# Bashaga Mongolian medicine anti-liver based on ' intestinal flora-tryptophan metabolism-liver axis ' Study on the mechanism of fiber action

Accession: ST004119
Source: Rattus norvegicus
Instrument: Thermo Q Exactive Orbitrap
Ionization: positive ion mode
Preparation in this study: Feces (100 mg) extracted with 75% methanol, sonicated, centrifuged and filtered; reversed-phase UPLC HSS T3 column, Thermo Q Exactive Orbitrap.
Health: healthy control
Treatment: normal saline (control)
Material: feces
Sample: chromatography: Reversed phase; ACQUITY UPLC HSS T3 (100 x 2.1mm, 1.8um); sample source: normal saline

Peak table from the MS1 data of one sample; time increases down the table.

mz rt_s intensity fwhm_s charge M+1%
303.2321 581 1.2e6 9 - -
379.2847 581 7.0e5 9 1 36
531.3502 581 4.5e5 15 - -
512.5040 581 4.0e5 11 - -
335.2580 581 1.6e5 13 - -
630.4420 581 1.3e5 24 - -
395.2948 583 4.1e5 11 - -
245.1902 585 1.6e6 6 - -
381.3156 585 1.4e6 9 - -
219.1745 585 1.3e6 11 - -
120.0259 585 9.4e5 134 - -
269.2478 585 9.0e5 9 - -
313.2528 585 7.7e5 6 - -
203.1798 585 7.4e5 11 - -
207.1747 585 7.4e5 13 - -
189.1641 585 5.8e5 21 - -
149.1328 585 5.0e5 23 - -
205.1590 585 2.9e5 9 - -
193.1590 585 2.7e5 22 - -
259.2058 585 2.5e5 22 - -
627.4234 585 2.3e5 22 - -
221.1903 585 1.6e5 15 - -
185.9892 585 1.6e5 26 - -
417.2438 588 1.5e6 32 2 52
506.3935 588 1.4e6 9 - -
441.3377 588 1.0e6 7 - -
663.4809 588 9.1e5 11 1 31
487.3246 588 8.9e5 11 - -
337.1473 588 8.4e5 7 - -
631.4548 588 7.7e5 11 - -
495.3451 588 5.4e5 11 - -
499.3765 588 4.7e5 17 - -
445.2780 588 2.2e5 13 - -
429.3730 588 2.2e5 30 - -
119.0859 588 2.0e5 11 - -
659.4492 588 1.8e5 17 - -
559.3976 588 1.8e5 9 - -
423.2898 590 8.2e5 6 - -
497.3244 590 7.5e5 57 1 45
833.4809 590 5.0e5 26 - -
485.3249 590 2.4e5 13 - -
519.3069 590 1.9e5 27 - -
200.2192 590 1.6e5 30 - -
225.6190 592 1.4e6 9 - -
227.6168 592 9.5e5 9 - -
248.1301 592 8.8e5 11 - -
385.3469 592 7.6e5 13 - -
382.2446 592 6.9e5 9 - -
206.1058 592 6.7e5 11 - -
384.2414 592 6.4e5 6 - -
387.3108 592 5.2e5 9 - -
295.2270 592 4.2e5 15 - -
179.1434 592 3.8e5 15 - -
465.1655 592 3.3e5 26 - -
377.2649 592 2.9e5 28 - -
849.0587 592 2.4e5 15 - -
855.4602 592 2.2e5 17 - -
151.1120 592 2.1e5 17 - -
600.4330 592 1.4e5 21 - -
374.3034 594 6.3e5 11 - -
352.3213 594 4.5e5 13 - -
165.1277 594 1.7e5 24 - -
291.2322 596 1.0e6 9 - -
165.0914 596 5.0e5 11 - -
826.5440 596 3.5e5 17 - -
381.3521 596 2.8e5 9 - -
325.9375 596 2.7e5 40 - -
870.5705 596 2.3e5 13 2 90
645.4244 596 2.0e5 19 - -
123.0921 596 1.5e5 19 - -
829.5239 596 1.4e5 15 - -
497.3608 598 1.5e6 11 1 34
423.3261 598 1.5e6 11 - -
457.3679 598 1.1e6 9 - -
602.4334 598 8.6e5 9 - -
455.3506 598 7.1e5 9 - -
367.2821 598 6.4e5 9 - -
415.3574 598 6.4e5 9 - -
425.3051 598 5.8e5 9 - -
367.1896 598 4.2e5 11 - -
324.2898 598 3.7e5 13 - -
848.5566 598 2.2e5 21 - -
612.3221 598 2.0e5 25 - -
782.5690 598 2.0e5 34 - -
249.1851 598 1.7e5 32 - -
311.1852 598 1.6e5 15 - -
464.2903 601 1.1e6 9 - -
443.3153 601 1.1e6 9 - -
441.3004 601 1.1e6 11 - -
314.3056 601 1.0e6 6 - -
191.1068 601 6.7e5 9 - -
342.3005 601 6.5e5 13 - -
479.2776 601 4.5e5 6 - -
490.3094 601 4.0e5 42 - -
834.4821 601 2.7e5 34 - -
804.5310 601 2.3e5 17 2 103
489.2311 601 2.2e5 19 - -
485.8581 601 2.2e5 12 - -
395.3315 601 1.8e5 23 - -
738.4947 601 1.7e5 14 - -
